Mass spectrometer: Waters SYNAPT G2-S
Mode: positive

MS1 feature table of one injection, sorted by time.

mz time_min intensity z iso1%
954.722 13.32 2.5e2 - -
925.720 13.35 5.1e2 - -
653.555 13.35 5.1e2 - -
813.544 13.35 4.2e2 - -
733.552 13.35 3.6e2 - -
957.684 13.35 3.4e2 - -
901.714 13.35 2.9e2 - -
597.488 13.35 2.6e2 - -
435.367 13.35 2.4e2 - -
314.279 13.35 2.4e2 - -
943.709 13.35 5.8e2 - -
628.498 13.35 5.3e2 - -
931.753 13.35 4.1e2 - -
614.487 13.35 3.6e2 - -
473.346 13.35 2.5e2 - -
177.111 13.35 2.4e2 - -
469.394 13.35 2.4e2 - -
672.532 13.35 2.4e2 - -
889.573 13.35 2.3e2 - -
912.735 13.36 5.8e2 - -
405.356 13.36 5.2e2 - -
766.642 13.36 4.6e2 - -
971.731 13.36 2.6e2 - -
712.605 13.36 2.4e2 - -
791.570 13.36 5.5e2 - -
900.685 13.36 3.6e2 - -
749.506 13.36 3.3e2 - -
133.086 13.36 3.2e2 - -
836.542 13.36 2.8e2 - -
606.481 13.36 2.3e2 - -
818.578 13.36 2.2e2 - -
89.060 13.37 2.8e2 - -
934.550 13.37 2.7e2 - -
455.336 13.37 2.5e2 - -
726.512 13.37 2.4e2 - -
634.331 13.37 2.4e2 - -
936.736 13.37 2.3e2 - -
930.753 13.37 3.9e2 - -
803.552 13.37 3.9e2 - -
549.487 13.37 3.2e2 - -
773.536 13.37 2.9e2 - -
925.671 13.37 2.9e2 - -
139.124 13.37 2.9e2 - -
913.716 13.37 2.8e2 - -
827.561 13.37 2.8e2 - -
631.490 13.37 4.8e2 - -
679.563 13.37 4.5e2 - -
973.685 13.37 3.9e2 - -
788.552 13.37 3.6e2 - -
774.594 13.37 3.2e2 - -
813.620 13.37 3.2e2 - -
834.611 13.37 3.0e2 - -
329.316 13.37 2.7e2 - -
505.383 13.37 2.7e2 - -
393.306 13.37 2.5e2 - -
345.246 13.37 2.4e2 - -
282.279 13.37 2.3e2 - -
930.741 13.38 5.8e2 - -
468.380 13.38 5.4e2 - -
790.657 13.38 4.9e2 - -
927.530 13.38 4.9e2 - -
788.539 13.38 4.5e2 - -
491.377 13.38 4.3e2 - -
659.482 13.38 4.2e2 - -
923.695 13.38 3.7e2 - -
605.478 13.38 3.6e2 - -
659.507 13.38 3.4e2 - -
596.342 13.38 2.8e2 - -
959.713 13.38 2.6e2 - -
838.565 13.38 2.6e2 - -
937.576 13.38 5.7e2 - -
640.588 13.38 5.2e2 - -
794.682 13.38 4.8e2 - -
617.547 13.38 4.3e2 - -
603.585 13.38 3.4e2 - -
886.717 13.38 3.3e2 - -
354.285 13.38 2.5e2 - -
402.355 13.39 4.2e2 - -
927.689 13.39 3.5e2 - -
815.572 13.39 3.4e2 - -
956.760 13.39 3.2e2 - -
769.595 13.39 3.1e2 - -
967.718 13.39 3.0e2 - -
381.252 13.39 2.7e2 - -
607.490 13.39 2.5e2 - -
643.561 13.40 4.3e2 - -
747.567 13.40 4.2e2 - -
689.531 13.40 2.6e2 - -
964.800 13.40 2.4e2 - -
887.567 13.41 3.3e2 - -
408.339 13.41 3.2e2 - -
491.370 13.41 3.1e2 - -
405.358 13.41 2.8e2 - -
591.506 13.41 2.6e2 - -
746.559 13.41 5.1e2 - -
672.521 13.41 3.7e2 - -
393.295 13.41 3.3e2 - -
732.541 13.41 3.1e2 - -
910.554 13.41 2.4e2 - -
793.670 13.42 5.4e2 - -
